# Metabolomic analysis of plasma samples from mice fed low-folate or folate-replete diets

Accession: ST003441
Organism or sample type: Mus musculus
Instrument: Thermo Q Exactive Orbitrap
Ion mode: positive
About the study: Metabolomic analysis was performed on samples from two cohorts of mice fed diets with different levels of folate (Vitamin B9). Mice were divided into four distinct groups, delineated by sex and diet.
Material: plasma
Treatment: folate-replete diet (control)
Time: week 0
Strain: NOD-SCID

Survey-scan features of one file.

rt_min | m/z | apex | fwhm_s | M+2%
17.94 | 73.195 | 1.7e5 | 15 | -
17.94 | 70.754 | 1.6e5 | 13 | -
17.94 | 102.974 | 1.6e5 | 15 | -
17.94 | 77.643 | 1.2e5 | 7 | -
17.94 | 85.219 | 1.0e5 | 7 | -
17.96 | 665.819 | 1.1e6 | 15 | -
17.96 | 826.737 | 1.0e6 | 14 | -
17.96 | 612.837 | 9.9e5 | 14 | -
17.96 | 800.810 | 9.9e5 | 15 | -
17.96 | 844.773 | 9.7e5 | 13 | -
17.96 | 696.819 | 9.6e5 | 14 | -
17.96 | 884.793 | 8.5e5 | 15 | -
17.96 | 749.801 | 7.8e5 | 17 | -
17.96 | 954.682 | 7.4e5 | 9 | -
17.96 | 718.801 | 7.1e5 | 14 | -
17.96 | 645.810 | 6.7e5 | 14 | -
17.96 | 572.804 | 6.6e5 | 10 | -
17.96 | 464.858 | 6.2e5 | 15 | -
17.96 | 771.782 | 5.7e5 | 14 | -
17.96 | 559.855 | 5.5e5 | 13 | -
17.96 | 932.702 | 5.1e5 | 15 | -
17.96 | 526.831 | 4.4e5 | 13 | -
17.96 | 455.864 | 4.4e5 | 13 | -
17.96 | 802.783 | 4.3e5 | 14 | -
17.96 | 817.719 | 3.9e5 | 17 | -
17.96 | 837.720 | 3.8e5 | 14 | -
17.96 | 447.347 | 3.6e5 | 10 | -
17.96 | 562.329 | 3.1e5 | 7 | -
17.96 | 815.747 | 3.0e5 | 10 | -
17.96 | 436.356 | 2.7e5 | 15 | -
17.96 | 520.340 | 2.5e5 | 8 | -
17.96 | 73.196 | 2.4e5 | 12 | -
17.96 | 773.755 | 2.4e5 | 10 | -
17.96 | 235.128 | 2.0e5 | 22 | -
17.96 | 72.758 | 1.6e5 | 8 | -
17.96 | 100.076 | 1.5e5 | 109 | -
17.98 | 875.773 | 5.8e5 | 13 | -
17.98 | 694.846 | 5.1e5 | 13 | -
17.98 | 740.783 | 5.0e5 | 10 | -
17.98 | 709.782 | 4.4e5 | 15 | -
17.98 | 542.322 | 4.3e5 | 11 | -
17.98 | 292.921 | 3.9e5 | 17 | -
17.98 | 519.822 | 3.6e5 | 16 | -
17.98 | 848.717 | 3.2e5 | 17 | -
17.98 | 689.773 | 3.1e5 | 15 | -
17.98 | 835.755 | 3.1e5 | 10 | -
17.98 | 778.827 | 3.1e5 | 16 | -
17.98 | 888.738 | 3.1e5 | 10 | -
17.98 | 846.745 | 2.9e5 | 10 | -
17.98 | 865.284 | 2.1e5 | 7 | -
17.98 | 866.724 | 2.1e5 | 13 | -
17.98 | 624.330 | 2.0e5 | 8 | -
17.98 | 761.793 | 1.8e5 | 7 | -
17.98 | 602.348 | 1.8e5 | 13 | -
17.98 | 186.957 | 1.4e5 | 14 | -
18.00 | 214.149 | 3.9e5 | 16 | -
18.00 | 708.311 | 2.7e5 | 12 | -
18.00 | 320.904 | 2.7e5 | 22 | -
18.00 | 131.107 | 2.6e5 | 274 | -
18.00 | 908.747 | 2.5e5 | 15 | -
18.00 | 907.276 | 1.8e5 | 13 | -
18.00 | 275.034 | 1.7e5 | 12 | -
18.00 | 286.928 | 1.6e5 | 23 | -
18.00 | 168.888 | 1.2e5 | 15 | -
18.02 | 213.110 | 5.8e5 | 18 | -
18.02 | 866.757 | 3.5e5 | 16 | -
18.02 | 413.873 | 2.3e5 | 21 | -
18.02 | 717.831 | 1.7e5 | 6 | -
18.04 | 214.028 | 2.2e5 | 23 | -
18.06 | 252.025 | 7.5e5 | 28 | -
18.06 | 136.022 | 2.2e5 | 121 | -
18.06 | 358.880 | 1.9e5 | 12 | -
18.06 | 362.023 | 1.7e5 | 13 | -
18.07 | 180.964 | 2.2e5 | 31 | -
18.07 | 173.154 | 1.8e5 | 118 | -
18.09 | 172.152 | 1.1e5 | 34 | -
18.11 | 253.059 | 1.4e5 | 12 | -
18.11 | 105.954 | 1.2e5 | 28 | -
18.11 | 175.090 | 9.7e4 | 38 | -
18.11 | 130.159 | 9.3e4 | 116 | -
18.13 | 140.972 | 1.7e5 | 16 | -
18.13 | 250.178 | 1.1e5 | 12 | -
18.15 | 112.980 | 1.0e6 | 5 | -
18.15 | 316.188 | 9.0e4 | 11 | -
18.17 | 165.114 | 1.3e5 | 119 | -
18.17 | 248.170 | 8.3e4 | 69 | -
18.19 | 89.060 | 1.1e6 | 127 | -
18.19 | 430.872 | 5.1e5 | 13 | -
18.19 | 218.944 | 2.0e5 | 13 | -
18.19 | 166.098 | 1.8e5 | 118 | -
18.19 | 257.935 | 1.4e5 | 13 | -
18.19 | 462.146 | 9.6e4 | 114 | -
18.19 | 597.806 | 9.5e4 | 9 | -
18.21 | 101.060 | 3.7e5 | 110 | -
18.21 | 470.865 | 3.3e5 | 12 | -
18.21 | 203.223 | 2.7e5 | 121 | -
18.21 | 84.911 | 2.6e5 | 11 | -
18.21 | 158.154 | 2.0e5 | 303 | -
18.21 | 295.998 | 1.1e5 | 7 | -
18.21 | 208.191 | 1.0e5 | 64 | -
